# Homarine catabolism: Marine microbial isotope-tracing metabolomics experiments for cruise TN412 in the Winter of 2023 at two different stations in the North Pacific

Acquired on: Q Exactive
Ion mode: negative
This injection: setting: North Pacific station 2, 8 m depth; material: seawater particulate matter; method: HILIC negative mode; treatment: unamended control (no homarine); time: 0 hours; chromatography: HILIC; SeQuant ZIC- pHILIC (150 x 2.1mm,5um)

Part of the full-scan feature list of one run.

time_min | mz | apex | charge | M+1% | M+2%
5.36 | 211.912 | 5.4e4 | - | - | -
5.36 | 212.235 | 4.5e4 | - | - | -
5.39 | 78.966 | 4.2e4 | - | - | -
5.42 | 172.957 | 6.8e4 | - | - | -
5.42 | 311.169 | 5.2e4 | - | - | -
5.42 | 129.018 | 4.8e4 | - | - | -
5.45 | 148.051 | 4.0e5 | - | - | -
5.45 | 163.062 | 3.9e5 | - | - | -
5.45 | 124.051 | 3.1e5 | - | - | -
5.45 | 138.066 | 2.5e5 | - | - | -
5.45 | 175.062 | 2.0e5 | - | - | -
5.45 | 125.035 | 1.3e5 | - | - | -
5.45 | 137.035 | 9.4e4 | - | - | -
5.45 | 123.067 | 9.1e4 | - | - | -
5.45 | 61.027 | 7.4e4 | - | - | -
5.45 | 243.100 | 6.2e4 | - | - | -
5.45 | 178.061 | 5.3e4 | - | - | -
5.45 | 87.008 | 4.9e4 | - | - | -
5.47 | 97.040 | 2.0e5 | - | - | -
5.47 | 111.019 | 1.4e5 | - | - | -
5.47 | 140.046 | 7.6e4 | - | - | -
5.47 | 127.050 | 7.3e4 | - | - | -
5.47 | 112.051 | 5.1e4 | - | - | -
5.50 | 207.066 | 9.9e4 | - | - | -
5.50 | 97.003 | 4.8e4 | - | - | -
5.50 | 170.047 | 3.8e4 | - | - | -
5.51 | 77.968 | 4.2e4 | - | - | -
5.51 | 61.005 | 4.1e4 | - | - | -
5.56 | 61.001 | 3.8e5 | - | - | -
5.56 | 213.073 | 1.6e5 | - | - | -
5.56 | 115.029 | 7.9e4 | - | - | -
5.56 | 61.027 | 7.9e4 | - | - | -
5.57 | 171.067 | 3.4e5 | 1 | 13 | -
5.57 | 90.009 | 2.9e5 | - | - | -
5.57 | 96.056 | 2.5e5 | - | - | -
5.57 | 177.077 | 2.4e5 | - | - | -
5.57 | 146.071 | 2.1e5 | - | - | -
5.57 | 93.008 | 2.0e5 | - | - | -
5.57 | 134.071 | 1.9e5 | - | - | -
5.57 | 89.013 | 1.8e5 | - | - | -
5.57 | 162.078 | 1.7e5 | - | - | -
5.57 | 161.082 | 1.6e5 | - | - | -
5.57 | 156.056 | 1.2e5 | - | - | -
5.57 | 160.062 | 1.2e5 | - | - | -
5.57 | 225.089 | 9.9e4 | - | - | -
5.57 | 196.062 | 7.9e4 | - | - | -
5.57 | 117.045 | 7.9e4 | - | - | -
5.57 | 135.030 | 7.7e4 | - | - | -
5.57 | 191.093 | 7.5e4 | - | - | -
5.57 | 176.082 | 7.2e4 | - | - | -
5.57 | 123.019 | 7.0e4 | - | - | -
5.57 | 93.045 | 6.5e4 | - | - | -
5.57 | 188.057 | 6.3e4 | - | - | -
5.57 | 211.073 | 6.3e4 | - | - | -
5.57 | 239.105 | 5.8e4 | - | - | -
5.57 | 224.094 | 5.4e4 | - | - | -
5.57 | 150.030 | 5.4e4 | - | - | -
5.57 | 176.057 | 4.9e4 | - | - | -
5.57 | 125.071 | 4.5e4 | - | - | -
5.57 | 242.105 | 4.5e4 | - | - | -
5.57 | 255.100 | 3.8e4 | - | - | -
5.59 | 150.066 | 3.5e5 | - | - | -
5.59 | 159.067 | 3.3e5 | - | - | -
5.59 | 107.024 | 2.6e5 | - | - | -
5.59 | 162.066 | 2.3e5 | - | - | -
5.59 | 69.008 | 1.9e5 | - | - | -
5.59 | 121.040 | 1.7e5 | - | - | -
5.59 | 99.019 | 1.6e5 | - | - | -
5.59 | 76.987 | 1.6e5 | - | - | -
5.59 | 161.046 | 1.3e5 | - | - | -
5.59 | 165.077 | 1.2e5 | - | - | -
5.59 | 119.024 | 1.1e5 | - | - | -
5.59 | 135.055 | 1.1e5 | - | - | -
5.59 | 202.073 | 9.6e4 | - | - | -
5.59 | 185.083 | 9.1e4 | - | - | -
5.59 | 142.040 | 8.7e4 | - | - | -
5.59 | 110.043 | 8.1e4 | - | - | -
5.59 | 104.024 | 7.8e4 | - | - | -
5.59 | 204.089 | 7.7e4 | - | - | -
5.59 | 94.040 | 6.8e4 | - | - | -
5.59 | 164.046 | 6.1e4 | - | - | -
5.59 | 155.035 | 6.1e4 | - | - | -
5.59 | 137.046 | 6.0e4 | - | - | -
5.59 | 218.104 | 5.4e4 | - | - | -
5.60 | 118.040 | 3.8e5 | - | - | -
5.60 | 147.067 | 3.5e5 | - | - | -
5.60 | 184.062 | 1.2e5 | - | - | -
5.60 | 164.082 | 1.1e5 | - | - | -
5.60 | 148.062 | 1.1e5 | - | - | -
5.60 | 160.051 | 1.1e5 | - | - | -
5.60 | 98.035 | 9.7e4 | - | - | -
5.60 | 213.089 | 9.4e4 | - | - | -
5.60 | 158.072 | 7.7e4 | - | - | -
5.60 | 169.051 | 7.2e4 | - | - | -
5.60 | 228.089 | 6.9e4 | - | - | -
5.60 | 199.073 | 6.7e4 | - | - | -
5.60 | 139.050 | 6.6e4 | - | - | -
5.60 | 191.057 | 6.2e4 | - | - | -
5.60 | 229.084 | 6.0e4 | - | - | -
5.60 | 131.060 | 5.0e4 | - | - | -
5.60 | 115.050 | 5.0e4 | - | - | -
5.60 | 159.030 | 4.5e4 | - | - | -
5.60 | 215.068 | 4.2e4 | - | - | -
5.60 | 151.050 | 3.9e4 | - | - | -
5.62 | 157.051 | 3.8e5 | - | - | -
5.62 | 122.035 | 3.2e5 | - | - | -
5.62 | 186.078 | 2.8e5 | - | - | -
5.62 | 144.056 | 2.4e5 | - | - | -
5.62 | 172.062 | 2.0e5 | - | - | -
5.62 | 189.078 | 1.7e5 | - | - | -
5.62 | 173.082 | 1.7e5 | - | - | -
5.62 | 116.024 | 1.5e5 | - | - | -
5.62 | 119.060 | 1.3e5 | - | - | -
5.62 | 200.094 | 1.3e5 | - | - | -
5.62 | 187.062 | 1.2e5 | - | - | -
5.62 | 174.078 | 1.2e5 | - | - | -
5.62 | 173.046 | 1.0e5 | - | - | -
5.62 | 183.067 | 9.4e4 | - | - | -
5.62 | 158.046 | 9.4e4 | - | - | -
5.62 | 146.035 | 9.2e4 | - | - | -
5.62 | 174.067 | 9.0e4 | - | - | -
5.62 | 120.019 | 8.7e4 | - | - | -
5.62 | 117.020 | 8.4e4 | - | - | -
5.62 | 147.030 | 7.2e4 | - | - | -
5.63 | 134.035 | 4.0e5 | - | - | -
5.63 | 110.035 | 3.9e5 | - | - | -
5.63 | 111.055 | 3.6e5 | - | - | -
5.63 | 108.056 | 2.1e5 | - | - | -
5.63 | 149.046 | 2.0e5 | - | - | -
5.63 | 198.078 | 1.5e5 | - | - | -
5.63 | 62.984 | 1.2e5 | - | - | -
5.63 | 84.019 | 1.2e5 | - | - | -
5.63 | 210.078 | 1.1e5 | - | - | -
5.63 | 108.039 | 1.0e5 | - | - | -
5.63 | 216.089 | 9.2e4 | - | - | -
5.63 | 79.029 | 9.0e4 | - | - | -
5.63 | 84.027 | 8.9e4 | - | - | -
5.63 | 152.046 | 8.8e4 | - | - | -
5.63 | 72.008 | 7.3e4 | - | - | -
5.63 | 203.093 | 7.3e4 | - | - | -
5.63 | 85.040 | 6.7e4 | - | - | -
5.63 | 110.024 | 5.3e4 | - | - | -
5.63 | 241.084 | 5.1e4 | - | - | -
5.65 | 66.008 | 3.6e5 | - | - | -
5.65 | 61.017 | 2.5e5 | - | - | -
5.65 | 95.060 | 7.7e4 | - | - | -
5.67 | 187.073 | 5.5e4 | - | - | -
5.67 | 151.039 | 4.9e4 | - | - | -
5.68 | 112.039 | 5.0e4 | - | - | -
5.68 | 311.169 | 4.5e4 | - | - | -
5.71 | 63.991 | 2.2e5 | - | - | -
5.73 | 135.944 | 2.1e5 | - | - | -
5.76 | 66.008 | 3.5e5 | - | - | -
5.79 | 337.906 | 6.5e4 | - | - | -
5.80 | 77.968 | 4.2e4 | - | - | -
5.84 | 151.039 | 4.6e4 | - | - | -
5.84 | 129.018 | 4.2e4 | - | - | -
5.88 | 210.078 | 8.1e4 | - | - | -
5.88 | 147.030 | 5.2e4 | - | - | -
5.90 | 82.029 | 4.1e5 | - | - | -
5.90 | 61.001 | 3.9e5 | - | - | -
5.90 | 87.044 | 2.9e5 | - | - | -
5.90 | 124.051 | 2.8e5 | - | - | -
5.90 | 122.035 | 2.7e5 | - | - | -
5.90 | 97.040 | 1.9e5 | - | - | -
5.90 | 138.066 | 1.9e5 | - | - | -
5.90 | 96.056 | 1.8e5 | - | - | -
5.90 | 121.040 | 1.6e5 | - | - | -
5.90 | 134.071 | 1.5e5 | - | - | -
5.90 | 149.046 | 1.4e5 | - | - | -
5.90 | 76.987 | 1.3e5 | - | - | -
5.90 | 162.078 | 1.2e5 | - | - | -
5.90 | 190.073 | 1.2e5 | - | - | -
5.90 | 84.019 | 1.1e5 | - | - | -
5.90 | 161.082 | 1.0e5 | - | - | -
5.90 | 76.003 | 6.8e4 | - | - | -
5.90 | 158.046 | 6.0e4 | - | - | -
5.90 | 134.059 | 5.9e4 | - | - | -
5.90 | 110.024 | 5.7e4 | - | - | -
5.90 | 150.030 | 5.3e4 | - | - | -
5.90 | 199.073 | 4.9e4 | - | - | -
5.90 | 112.050 | 4.5e4 | - | - | -
5.90 | 283.637 | 4.5e4 | - | - | -
5.90 | 218.105 | 4.0e4 | - | - | -
5.90 | 200.057 | 3.9e4 | - | - | -
5.91 | 65.997 | 3.0e5 | - | - | -
5.91 | 95.024 | 2.6e5 | - | - | -
5.91 | 125.035 | 1.1e5 | - | - | -
5.91 | 94.040 | 8.0e4 | - | - | -
5.91 | 79.029 | 6.9e4 | - | - | -
5.91 | 127.050 | 6.4e4 | - | - | -
5.91 | 94.004 | 5.2e4 | - | - | -
5.91 | 117.020 | 5.0e4 | - | - | -
5.91 | 201.089 | 4.5e4 | - | - | -
5.93 | 227.104 | 5.0e4 | - | - | -
5.93 | 180.957 | 4.1e4 | - | - | -
5.94 | 101.023 | 5.5e4 | - | - | -
5.94 | 93.045 | 5.5e4 | - | - | -
5.94 | 176.057 | 5.1e4 | - | - | -
5.94 | 146.054 | 4.2e4 | - | - | -
5.96 | 61.001 | 3.4e5 | - | - | -
5.96 | 61.027 | 7.3e4 | - | - | -
5.96 | 312.011 | 4.4e4 | - | - | -
5.97 | 272.019 | 4.1e4 | - | - | -
6.01 | 79.956 | 4.9e4 | - | - | -
6.02 | 121.059 | 5.4e4 | - | - | -
6.02 | 61.004 | 5.0e4 | - | - | -
6.04 | 113.034 | 8.9e4 | - | - | -
6.04 | 138.030 | 7.2e4 | - | - | -
6.04 | 72.008 | 6.1e4 | - | - | -
6.04 | 164.046 | 5.3e4 | - | - | -
6.04 | 72.992 | 5.1e4 | - | - | -
6.05 | 284.268 | 1.0e5 | - | - | -
6.07 | 148.062 | 1.0e5 | - | - | -
6.07 | 104.024 | 1.0e5 | - | - | -
6.07 | 123.067 | 9.5e4 | - | - | -
6.07 | 139.050 | 7.7e4 | - | - | -
6.07 | 228.089 | 6.3e4 | - | - | -
6.07 | 187.073 | 6.2e4 | - | - | -
6.07 | 179.057 | 5.9e4 | - | - | -
6.07 | 109.051 | 5.6e4 | - | - | -
6.07 | 191.057 | 4.5e4 | - | - | -
6.07 | 93.028 | 4.2e4 | - | - | -
6.07 | 129.045 | 3.8e4 | - | - | -
6.08 | 93.972 | 3.9e4 | - | - | -
6.08 | 154.946 | 3.9e4 | - | - | -
6.10 | 214.081 | 1.3e5 | - | - | -
6.10 | 122.966 | 1.2e5 | - | - | -
6.11 | 152.038 | 1.1e5 | - | - | -
6.13 | 141.066 | 5.2e4 | - | - | -
6.13 | 237.089 | 4.6e4 | - | - | -
6.14 | 108.056 | 1.7e5 | - | - | -
6.14 | 108.038 | 7.2e4 | - | - | -
6.14 | 243.100 | 4.2e4 | - | - | -
6.14 | 199.170 | 4.0e4 | - | - | -
6.17 | 211.912 | 7.9e4 | - | - | -
6.17 | 212.235 | 5.6e4 | - | - | -
6.19 | 91.039 | 6.4e4 | - | - | -
6.20 | 156.056 | 6.7e4 | - | - | -
6.20 | 61.036 | 6.3e4 | - | - | -
6.22 | 115.029 | 5.3e4 | - | - | -
6.22 | 117.045 | 4.7e4 | - | - | -
6.22 | 311.169 | 4.1e4 | - | - | -
6.22 | 200.057 | 3.8e4 | - | - | -
6.23 | 135.030 | 8.1e4 | - | - | -
6.23 | 140.046 | 6.0e4 | - | - | -
6.23 | 93.017 | 5.2e4 | - | - | -
6.23 | 96.984 | 5.1e4 | - | - | -
6.23 | 143.035 | 4.5e4 | - | - | -
6.25 | 161.046 | 1.0e5 | - | - | -
6.25 | 114.935 | 6.0e4 | - | - | -
6.25 | 212.017 | 5.4e4 | - | - | -
6.25 | 201.089 | 4.1e4 | - | - | -
6.28 | 210.059 | 1.3e5 | - | - | -
6.28 | 183.067 | 7.5e4 | - | - | -
6.28 | 95.060 | 7.3e4 | - | - | -
6.28 | 121.059 | 4.4e4 | - | - | -
6.30 | 131.035 | 4.1e5 | - | - | -
6.30 | 163.062 | 3.9e5 | 1 | 8 | -
6.30 | 148.051 | 3.8e5 | - | - | -
6.30 | 110.035 | 3.5e5 | - | - | -
6.30 | 147.067 | 3.2e5 | - | - | -
6.30 | 157.051 | 3.1e5 | - | - | -
6.30 | 122.035 | 3.0e5 | - | - | -
6.30 | 186.078 | 2.7e5 | - | - | -
6.30 | 159.067 | 2.6e5 | - | - | -
6.30 | 95.024 | 2.5e5 | - | - | -
6.30 | 138.066 | 2.3e5 | - | - | -
6.30 | 90.009 | 2.2e5 | - | - | -
6.30 | 177.078 | 2.2e5 | - | - | -
6.30 | 175.062 | 2.0e5 | - | - | -
6.30 | 173.082 | 1.9e5 | - | - | -
6.30 | 144.056 | 1.7e5 | - | - | -
6.30 | 108.019 | 1.7e5 | - | - | -
6.30 | 172.062 | 1.6e5 | - | - | -
6.30 | 116.024 | 1.5e5 | - | - | -
6.30 | 198.078 | 1.5e5 | - | - | -
6.30 | 136.039 | 1.5e5 | - | - | -
6.30 | 121.040 | 1.4e5 | - | - | -
6.30 | 161.082 | 1.3e5 | - | - | -
6.30 | 174.078 | 1.1e5 | - | - | -
6.30 | 200.094 | 1.0e5 | - | - | -
6.30 | 84.019 | 1.0e5 | - | - | -
6.30 | 142.040 | 7.6e4 | - | - | -
6.30 | 169.051 | 7.4e4 | - | - | -
6.30 | 158.046 | 7.0e4 | - | - | -
6.30 | 201.078 | 6.8e4 | - | - | -
6.30 | 123.019 | 5.7e4 | - | - | -
6.30 | 199.073 | 5.3e4 | - | - | -
6.30 | 218.104 | 4.7e4 | - | - | -
6.30 | 176.082 | 4.4e4 | - | - | -
6.30 | 178.061 | 4.0e4 | - | - | -
6.31 | 124.051 | 2.7e5 | - | - | -
6.31 | 66.008 | 2.6e5 | - | - | -
6.31 | 115.075 | 1.4e5 | - | - | -
6.31 | 94.029 | 9.9e4 | - | - | -
6.31 | 93.045 | 5.8e4 | - | - | -
6.31 | 149.082 | 4.4e4 | - | - | -
6.31 | 119.035 | 4.0e4 | - | - | -
6.34 | 129.091 | 7.7e4 | - | - | -
6.36 | 172.007 | 7.0e4 | - | - | -
6.36 | 300.979 | 6.7e4 | - | - | -
6.36 | 212.132 | 5.1e4 | - | - | -
6.36 | 78.966 | 3.9e4 | - | - | -
6.37 | 61.036 | 6.6e4 | - | - | -
6.37 | 117.019 | 5.9e4 | - | - | -
6.37 | 68.024 | 4.8e4 | - | - | -
6.39 | 92.049 | 1.6e5 | - | - | -
6.39 | 471.943 | 5.7e4 | - | - | -
6.40 | 184.007 | 6.9e4 | - | - | -
6.40 | 112.998 | 5.9e4 | - | - | -
6.42 | 61.017 | 3.3e5 | - | - | -
6.42 | 141.000 | 9.9e4 | - | - | -
6.50 | 306.058 | 4.2e4 | - | - | -
6.51 | 164.071 | 1.1e5 | - | - | -
6.51 | 90.970 | 9.0e4 | - | - | -
6.51 | 311.169 | 4.5e4 | - | - | -
6.51 | 325.184 | 4.1e4 | - | - | -
6.51 | 212.876 | 4.0e4 | - | - | -
6.53 | 134.046 | 4.4e4 | - | - | -
6.53 | 112.050 | 4.4e4 | - | - | -
6.54 | 111.019 | 1.8e5 | - | - | -
6.54 | 108.019 | 1.4e5 | - | - | -
6.54 | 115.075 | 1.3e5 | - | - | -
6.54 | 104.024 | 6.7e4 | - | - | -
6.54 | 79.029 | 6.2e4 | - | - | -
6.54 | 164.046 | 4.7e4 | - | - | -
6.54 | 158.046 | 4.5e4 | - | - | -
6.56 | 75.993 | 4.6e4 | - | - | -
6.56 | 171.138 | 4.4e4 | - | - | -
6.57 | 237.124 | 4.0e5 | 1 | 15 | -
6.57 | 176.082 | 3.8e4 | - | - | -
6.59 | 337.906 | 7.8e4 | - | - | -
6.59 | 207.066 | 7.0e4 | - | - | -
6.59 | 151.039 | 4.9e4 | - | - | -
6.60 | 312.012 | 3.8e4 | - | - | -
6.62 | 228.932 | 8.0e4 | - | - | -
6.62 | 221.154 | 4.0e4 | - | - | -
6.64 | 162.959 | 9.6e4 | - | - | -
6.64 | 61.027 | 7.1e4 | - | - | -
6.65 | 80.964 | 3.9e5 | - | - | -
6.65 | 214.081 | 1.2e5 | - | - | -
6.67 | 172.121 | 5.0e4 | - | - | -
6.73 | 239.140 | 7.4e4 | - | - | -
6.73 | 138.030 | 4.4e4 | - | - | -
6.76 | 61.001 | 3.1e5 | - | - | -
6.76 | 210.078 | 4.8e4 | - | - | -
6.77 | 66.008 | 2.3e5 | - | - | -
6.77 | 122.035 | 1.7e5 | - | - | -
6.77 | 147.067 | 1.7e5 | - | - | -
6.79 | 110.024 | 4.7e4 | - | - | -
6.82 | 96.984 | 4.7e4 | - | - | -
6.83 | 79.956 | 9.2e4 | - | - | -
6.85 | 61.027 | 6.5e4 | - | - | -
6.87 | 157.051 | 4.0e5 | - | - | -
6.87 | 159.067 | 3.9e5 | - | - | -
6.87 | 147.067 | 3.7e5 | - | - | -
6.87 | 150.066 | 3.3e5 | - | - | -
6.87 | 175.062 | 2.7e5 | - | - | -
6.87 | 146.071 | 2.7e5 | - | - | -
6.87 | 162.066 | 2.5e5 | - | - | -
6.87 | 186.078 | 2.4e5 | - | - | -
6.87 | 189.078 | 2.1e5 | - | - | -
6.87 | 138.066 | 2.0e5 | - | - | -
6.87 | 177.077 | 1.9e5 | - | - | -
6.87 | 135.067 | 1.9e5 | - | - | -
6.87 | 161.046 | 1.7e5 | - | - | -
6.87 | 89.013 | 1.7e5 | - | - | -
6.87 | 187.062 | 1.5e5 | - | - | -
6.87 | 173.083 | 1.5e5 | - | - | -
6.87 | 133.040 | 1.5e5 | - | - | -
6.87 | 160.051 | 1.5e5 | - | - | -
6.87 | 116.024 | 1.5e5 | - | - | -
6.87 | 172.062 | 1.5e5 | - | - | -
6.87 | 198.078 | 1.5e5 | - | - | -
6.87 | 119.024 | 1.5e5 | - | - | -
6.87 | 146.035 | 1.4e5 | - | - | -
6.87 | 200.094 | 1.4e5 | - | - | -
6.87 | 202.073 | 1.3e5 | - | - | -
6.87 | 185.083 | 1.3e5 | - | - | -
6.87 | 119.060 | 1.1e5 | - | - | -
6.87 | 174.067 | 1.0e5 | - | - | -
6.87 | 210.078 | 1.0e5 | - | - | -
6.87 | 201.078 | 9.7e4 | - | - | -
6.87 | 174.078 | 9.5e4 | - | - | -
6.87 | 115.029 | 8.9e4 | - | - | -
6.87 | 160.062 | 8.4e4 | - | - | -
6.87 | 158.072 | 8.1e4 | - | - | -
6.87 | 205.073 | 7.3e4 | - | - | -
6.87 | 142.040 | 6.9e4 | - | - | -
6.87 | 117.045 | 6.8e4 | - | - | -
6.87 | 239.106 | 6.6e4 | - | - | -
6.87 | 123.067 | 6.6e4 | - | - | -
6.87 | 204.089 | 6.4e4 | - | - | -
6.87 | 119.048 | 6.4e4 | - | - | -
6.87 | 123.019 | 6.2e4 | - | - | -
6.87 | 176.082 | 6.2e4 | - | - | -
6.87 | 147.056 | 6.0e4 | - | - | -
6.87 | 237.089 | 5.8e4 | - | - | -
6.87 | 199.073 | 5.6e4 | - | - | -
